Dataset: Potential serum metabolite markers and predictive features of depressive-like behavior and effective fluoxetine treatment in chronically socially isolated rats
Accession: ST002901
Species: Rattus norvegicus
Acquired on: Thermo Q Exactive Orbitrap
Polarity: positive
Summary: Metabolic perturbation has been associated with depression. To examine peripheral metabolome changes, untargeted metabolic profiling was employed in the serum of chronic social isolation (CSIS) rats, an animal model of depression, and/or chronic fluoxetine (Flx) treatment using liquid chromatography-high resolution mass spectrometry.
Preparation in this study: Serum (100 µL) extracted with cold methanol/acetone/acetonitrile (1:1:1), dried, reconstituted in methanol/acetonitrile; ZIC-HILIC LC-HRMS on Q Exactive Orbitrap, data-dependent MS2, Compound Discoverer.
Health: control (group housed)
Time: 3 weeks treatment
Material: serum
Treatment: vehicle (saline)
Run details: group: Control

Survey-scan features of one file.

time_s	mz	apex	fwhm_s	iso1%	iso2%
703	553.9422	9.5e5	10	-	-
703	154.0740	1.9e5	10	-	-
703	64.0296	1.1e5	26	-	-
703	64.0058	1.1e5	23	-	-
703	105.0294	9.7e4	19	-	-
703	105.0538	8.4e4	26	-	-
706	151.0476	7.1e5	10	-	-
706	365.1048	2.5e5	10	-	-
706	263.0612	1.8e5	10	-	-
706	219.0976	1.6e5	10	-	-
706	814.8752	1.4e5	26	-	-
706	124.0390	9.2e4	19	-	-
709	433.0919	1.1e5	23	-	-
712	863.9594	3.9e5	16	81	-
712	874.9493	3.5e5	16	146	-
712	886.4415	3.4e5	13	72	-
712	852.9675	2.3e5	13	-	-
716	120.0027	5.3e5	20	-	-
716	186.1056	4.3e5	10	-	-
716	191.1023	3.8e5	10	-	-
716	235.0661	3.7e5	13	-	-
716	130.0615	1.1e5	20	-	-
716	195.0569	1.1e5	89	-	-
716	239.0134	1.1e5	29	-	-
716	241.0290	8.8e4	20	-	-
716	85.0670	7.9e4	89	-	-
716	236.0831	6.9e4	20	-	-
716	167.0449	6.9e4	79	-	-
716	151.0306	5.6e4	73	-	-
719	151.0475	1.4e6	10	-	-
719	240.0781	1.2e6	112	-	-
719	170.0614	1.0e6	10	-	-
719	152.0316	7.2e5	10	-	-
719	255.9773	6.2e5	13	-	-
719	172.0794	6.0e5	10	-	-
719	147.0683	4.0e5	10	-	-
719	242.0751	3.8e5	112	21	-
719	213.0842	3.2e5	20	-	-
719	125.0708	1.8e5	17	-	-
719	268.9825	1.1e5	13	-	-
719	780.5502	7.9e4	30	-	-
719	130.0651	7.5e4	43	-	-
719	165.0099	7.0e4	13	-	-
719	115.0694	6.0e4	89	-	-
719	342.3357	6.0e4	79	-	-
719	146.0598	4.8e4	146	-	-
722	101.0708	1.2e6	13	-	-
722	148.0733	8.8e5	13	-	-
722	117.0657	7.7e5	13	-	-
722	149.0804	7.5e5	13	-	-
722	79.0430	6.0e5	10	-	-
722	102.0548	4.7e5	20	-	-
722	77.0426	3.2e5	10	-	-
722	85.0476	3.0e5	13	-	-
722	242.0216	1.6e5	13	-	-
722	82.0651	1.5e5	20	-	-
722	80.0494	1.5e5	20	-	-
722	107.0602	6.9e4	26	-	-
725	210.0168	1.5e6	13	-	-
725	149.0265	6.1e5	10	-	-
725	141.1132	4.8e5	33	-	-
725	60.0558	4.8e5	43	-	-
725	283.1394	3.6e5	10	-	-
725	544.3386	1.4e5	86	-	-
725	542.3205	1.4e5	23	28	-
725	124.0886	1.0e5	33	-	-
725	519.3237	9.5e4	16	-	-
725	222.0676	9.1e4	271	-	-
725	175.1075	5.7e4	30	-	-
729	139.1189	2.5e5	113	-	-
729	218.0009	1.6e5	10	-	-
729	345.0748	1.2e5	13	-	-
729	285.9879	1.2e5	20	-	-
732	60.0446	1.6e6	17	-	-
732	87.0552	7.0e5	13	-	-
732	116.0341	5.2e5	10	-	-
732	74.0236	2.0e5	20	-	-
732	189.0867	1.2e5	10	-	-
732	134.0577	1.2e5	10	-	-
732	138.0547	1.1e5	30	-	-
732	157.0605	8.1e4	10	-	-
732	92.0463	8.0e4	13	-	-
732	203.1023	6.9e4	30	-	-
732	118.0809	4.0e4	30	-	-
732	228.0066	3.8e4	20	-	-
735	150.0759	8.8e5	13	-	-
735	144.9819	8.3e5	23	-	-
735	173.0919	6.7e5	13	-	-
735	277.0376	3.6e5	13	-	-
735	106.0535	3.4e5	10	-	-
735	127.0864	3.4e5	10	-	-
735	336.1910	1.3e5	13	-	-
735	158.1173	1.3e5	106	-	-
735	124.0887	1.1e5	17	-	-
735	251.0996	4.9e4	50	-	-
735	274.0891	4.5e4	20	-	-
735	134.0809	3.7e4	56	-	-
735	264.1071	2.9e4	17	-	-
735	180.1018	2.2e4	30	-	-
735	162.0911	2.1e4	17	-	-
739	134.0446	1.2e6	10	-	-
739	72.0807	5.2e5	63	7	-
739	896.4835	3.8e5	13	92	-
739	249.1076	3.1e5	10	-	-
739	120.0806	3.0e5	116	9	-
739	234.0968	1.5e5	20	-	-
739	252.1072	1.2e5	23	-	-
739	124.0999	1.1e5	136	-	-
739	157.0970	8.7e4	60	-	-
739	133.0316	5.5e4	89	-	-
739	133.0633	4.0e4	33	-	-
739	127.0500	2.4e4	113	-	-
742	60.0558	5.2e5	17	-	-
742	139.0551	4.8e5	13	-	-
742	166.0860	3.6e5	136	-	-
742	178.0084	1.9e5	13	-	-
742	199.9903	9.9e4	13	-	-
742	118.0649	7.8e4	83	-	-
742	364.1777	7.8e4	13	-	-
742	310.1125	4.9e4	43	-	-
742	87.0997	3.3e4	56	-	-
742	156.1017	2.7e4	23	-	-
742	256.1749	1.9e4	20	-	-
745	104.1069	1.6e6	23	-	-
745	226.9510	1.8e5	20	-	-
745	118.1224	3.2e4	26	-	-
745	126.0912	3.0e4	100	-	-
745	178.0859	2.9e4	96	-	-
745	192.1015	2.9e4	103	-	-
745	210.1121	2.4e4	20	-	-
749	88.0756	7.3e5	37	-	-
749	74.0600	6.1e5	113	-	-
749	141.1132	5.4e5	17	-	-
749	164.0915	3.0e5	17	-	-
749	140.0704	5.7e4	86	-	-
749	239.0967	4.1e4	63	-	-
749	294.9381	3.6e4	17	-	-
749	238.1150	3.5e4	30	-	-
749	787.6001	3.0e4	113	-	-
749	111.0439	2.2e4	13	-	-
749	145.1051	1.8e4	13	-	-
752	229.1179	1.0e6	33	9	-
752	146.0809	4.6e5	53	-	-
752	309.1285	3.6e5	27	14	-
752	302.2067	2.5e5	37	16	-
752	150.0581	2.3e5	136	-	-
752	240.1055	8.8e4	254	-	-
752	110.0599	8.5e4	258	-	-
752	126.0547	8.0e4	258	-	-
752	331.1103	7.2e4	37	-	-
752	83.0512	7.1e4	33	-	-
752	270.9770	6.6e4	17	-	-
752	88.0505	4.9e4	103	-	-
752	81.0422	4.7e4	30	-	-
752	380.2550	4.6e4	60	-	-
752	291.1179	4.1e4	23	-	-
752	145.0970	3.5e4	30	-	-
752	200.2370	3.3e4	56	-	-
752	107.9667	3.1e4	33	-	-
752	232.1116	3.1e4	90	-	-
752	118.0817	2.8e4	23	-	-
752	132.0805	2.2e4	77	-	-
755	104.1068	1.7e6	23	-	-
755	74.0964	1.5e6	37	-	-
755	402.1255	3.2e5	20	16	-
755	212.1001	2.4e5	10	-	-
755	375.2018	1.5e5	13	-	-
755	860.4696	9.8e4	17	-	-
755	406.1321	8.0e4	13	-	-
755	238.0889	7.2e4	103	-	-
755	154.0496	3.3e4	97	-	-
755	223.0516	2.9e4	76	-	-
755	368.4241	2.5e4	90	-	-
755	273.1076	2.4e4	20	-	-
759	113.1071	1.0e6	17	7	-
759	130.0497	4.2e5	17	-	-
759	188.0550	1.6e5	10	-	-
759	76.0756	9.6e4	265	-	-
759	75.0633	2.8e4	103	-	-
759	309.2240	2.2e4	20	-	-
762	70.0651	8.1e5	10	9	-
762	84.0806	6.0e5	40	-	-
762	177.0867	9.0e4	13	-	-
762	118.0900	2.5e4	20	-	-
765	373.1796	1.1e6	13	-	-
765	214.0583	9.8e5	13	-	-
765	177.1000	7.0e5	13	-	-
765	115.0864	6.4e5	13	-	-
765	114.0548	5.6e5	13	-	-
765	200.1026	5.0e5	13	-	-
765	395.1614	3.3e5	13	-	-
765	496.3387	3.1e5	146	-	-
765	141.0656	2.9e5	13	-	-
765	160.0733	2.8e5	13	-	-
765	271.0481	2.5e5	13	-	-
765	199.0817	1.8e5	13	-	-
765	520.3389	1.6e5	86	-	-
765	130.0972	1.6e5	13	-	-
765	153.0633	1.5e5	10	-	-
765	758.5673	1.4e5	133	43	24
765	181.0584	1.4e5	20	-	-
765	142.0497	1.4e5	20	-	-
765	222.1136	1.1e5	311	-	-
765	139.0863	4.2e4	103	-	-
765	155.0804	3.9e4	40	-	-
765	142.1166	3.6e4	218	-	-
765	68.0495	3.6e4	43	-	-
765	196.0036	3.0e4	73	-	-
769	122.0809	1.3e6	10	-	-
769	114.0660	9.0e5	113	-	-
769	220.0664	8.1e5	20	7	-
769	72.0807	4.2e5	13	-	-
769	417.1433	1.2e5	13	-	-
769	286.1391	9.3e4	13	-	-
769	81.0472	5.2e4	47	-	-
769	288.1909	4.8e4	27	-	-
769	83.0459	2.7e4	60	-	-
769	182.0809	2.6e4	90	-	-
769	82.0651	2.3e4	36	-	-
769	95.0564	2.2e4	30	-	-
769	83.0439	1.9e4	30	-	-
769	83.0721	1.9e4	20	-	-
772	146.0809	4.2e5	33	-	-
772	401.1732	2.3e5	20	26	-
772	288.0740	1.3e5	30	-	-
772	270.0635	1.1e5	27	-	-
772	60.0809	6.2e4	116	-	-
772	157.0057	5.7e4	129	-	-
772	236.0402	4.4e4	16	-	-
772	100.0391	4.4e4	245	-	-
772	106.0860	2.1e4	27	-	-
775	138.9950	3.5e5	172	-	-
775	314.1227	2.1e5	13	-	-
775	126.0218	6.3e4	20	-	-
775	834.8865	4.3e4	37	80	-
775	153.0106	4.2e4	218	-	-
775	183.0096	3.6e4	90	-	-
775	92.0367	2.4e4	43	-	-
775	170.1172	2.2e4	63	-	-
775	122.0599	2.2e4	77	-	-
775	111.0439	2.1e4	57	-	-
775	153.1019	1.9e4	17	-	-
775	202.1223	1.8e4	50	-	-
779	266.1591	1.9e5	13	-	-
779	180.0863	1.1e5	46	-	-
779	89.0687	9.8e4	13	-	-
779	320.1629	6.1e4	20	-	-
779	99.0551	3.9e4	281	-	-
782	216.0628	1.4e6	13	-	-
782	403.2290	1.0e6	13	16	-
782	305.1448	6.4e5	13	13	-
782	298.1002	6.4e5	13	-	-
782	238.0446	2.2e5	13	-	-
782	320.0821	1.9e5	13	-	-
782	522.2019	1.5e5	10	-	-
782	260.0265	1.1e5	13	-	-
782	342.0640	9.9e4	10	-	-
782	327.1265	6.9e4	13	-	-
782	268.1020	4.1e4	33	-	-
782	168.0652	4.1e4	60	-	-
782	250.0915	2.6e4	20	-	-
782	105.9532	2.0e4	40	-	-
785	235.0920	4.2e5	13	-	-
785	240.1336	1.2e5	17	-	-
785	259.0910	2.6e4	20	-	-
788	104.1068	1.6e6	20	-	-
788	74.0963	1.5e6	13	-	-
788	144.9819	1.5e6	77	-	-
788	146.9801	6.7e5	175	-	-
788	141.1132	5.1e5	37	-	-
788	84.0573	4.5e5	17	-	-
788	120.0653	3.5e5	17	-	-
788	110.0198	2.4e5	13	-	-
788	180.9894	1.3e5	17	-	-
788	183.9885	9.8e4	17	-	-
788	141.9579	7.8e4	116	-	-
788	226.0116	7.7e4	13	-	-
788	278.0933	6.7e4	13	-	-
788	215.1023	6.1e4	10	-	-
788	169.9770	5.7e4	63	-	-
788	186.9807	5.3e4	202	-	-
788	138.1022	4.6e4	23	-	-
788	195.0049	3.4e4	63	-	-
788	128.9505	3.2e4	93	-	-
788	220.0814	3.0e4	30	-	-
788	86.0234	3.0e4	100	-	-
788	249.1448	2.5e4	13	-	-
788	221.0917	2.4e4	97	-	-
788	137.9983	2.3e4	17	-	-
788	174.0815	1.9e4	57	-	-
788	226.0894	1.7e4	23	-	-
792	88.0755	8.0e5	36	-	-
792	130.1588	4.6e5	33	-	-
792	72.0807	4.3e5	212	-	-
792	124.0887	1.2e5	43	-	-
792	295.0950	1.0e5	10	-	-
792	270.9769	5.5e4	43	-	-
792	347.2069	4.9e4	17	-	-
792	103.0864	3.9e4	225	-	-
792	243.0944	3.6e4	17	-	-
792	115.0540	3.3e4	106	-	-
792	216.9223	3.1e4	53	-	-
792	230.2110	2.7e4	103	-	-
792	191.0399	2.6e4	30	-	-
792	129.0737	2.2e4	47	-	-
792	150.0135	1.6e4	30	-	-
795	84.0806	6.4e5	53	-	-
795	60.0558	5.4e5	53	-	-
795	782.5664	5.4e4	143	-	-
795	124.0755	5.2e4	205	-	-
795	139.0177	2.2e4	73	-	-
795	384.3459	2.0e4	33	-	-
798	169.0969	4.7e5	33	8	-
798	152.0703	4.1e5	33	7	-
798	246.0942	2.1e5	33	-	-
798	224.1124	1.5e5	40	-	-
798	171.1125	1.1e5	17	-	-
798	134.0598	9.9e4	33	-	-
798	206.1020	8.7e4	30	-	-
798	338.1549	7.4e4	20	-	-
798	238.1113	7.1e4	30	-	-
798	151.0863	5.6e4	43	-	-
798	83.0698	4.3e4	23	-	-
798	184.1442	4.1e4	17	-	-
798	354.9311	3.7e4	60	-	-
798	140.1067	2.6e4	27	-	-
798	162.0911	2.2e4	30	-	-
798	523.3570	1.8e4	43	-	-
798	145.0969	1.7e4	17	-	-
802	277.0459	2.9e5	13	-	-
802	299.0278	1.6e5	13	-	-
802	126.0218	5.6e4	17	-	-
802	542.8856	3.3e4	17	-	-
808	266.1591	3.9e5	13	-	-
808	146.0809	3.1e5	13	-	-
808	238.1544	3.0e5	13	-	-
808	288.1910	2.6e5	23	14	-
808	243.1446	1.2e5	17	-	-
808	698.3395	9.4e4	13	91	-
808	668.3338	4.0e4	13	-	-
808	254.1493	3.2e4	23	-	-
808	188.0915	2.8e4	90	-	-
812	74.0964	1.6e6	23	-	-
812	582.2920	4.0e5	17	59	-
812	104.0704	4.0e5	60	-	-
812	227.1384	1.7e5	13	-	-
812	189.0730	4.5e4	80	-	-
812	107.9666	4.1e4	47	-	-
812	155.9736	3.5e4	86	-	-
812	147.9834	3.3e4	93	-	-
812	241.0288	2.8e4	23	-	-
812	113.9632	2.6e4	27	-	-
812	406.3279	2.4e4	37	-	-
812	212.0948	2.0e4	40	-	-
815	632.8157	1.1e6	17	55	-
815	61.0398	8.9e5	181	-	-
815	84.0572	4.9e5	30	-	-
815	135.0026	1.3e5	50	-	-
815	309.1286	6.4e4	13	-	-
815	393.2964	5.7e4	40	-	-
815	219.0971	2.7e4	27	-	-
815	201.9906	2.7e4	27	-	-
815	413.2647	2.2e4	53	-	-
815	199.1438	2.1e4	13	-	-
815	72.0444	2.1e4	57	-	-
815	75.0554	2.0e4	50	-	-
815	117.1020	1.8e4	37	-	-
815	238.0270	1.8e4	17	-	-
819	88.0755	7.9e5	40	-	-
819	82.0416	5.5e4	244	-	-
819	145.9852	5.5e4	103	-	-
819	250.1771	4.8e4	60	-	-
819	474.2546	4.1e4	17	81	-
819	256.0906	3.5e4	96	-	-
819	198.0040	3.2e4	80	-	-
819	294.2268	3.1e4	50	-	-
819	182.0089	2.3e4	123	-	-
819	181.0281	2.0e4	47	-	-
819	542.3207	2.0e4	20	-	-
819	108.0573	1.9e4	33	-	-
819	140.0815	1.7e4	23	-	-
822	777.3736	3.5e5	13	74	-
822	213.1341	1.5e5	13	-	-
822	274.1754	5.4e4	13	-	-
822	157.0604	4.3e4	43	-	-
822	305.1236	3.2e4	13	-	-
822	158.1538	2.7e4	90	-	-
822	151.0612	2.1e4	17	-	-
822	153.9930	2.0e4	60	-	-
825	227.1749	7.2e4	17	-	-
825	124.0585	3.5e4	103	-	-
825	195.9931	2.3e4	53	-	-
828	182.0921	8.3e4	17	-	-
828	134.0710	1.9e4	40	-	-
828	118.0904	1.9e4	30	-	-
835	187.1437	3.0e5	13	-	-
835	413.6199	8.3e4	13	-	-
835	141.1018	7.2e4	23	-	-
835	160.0754	4.9e4	46	-	-
835	242.1021	4.6e4	53	-	-
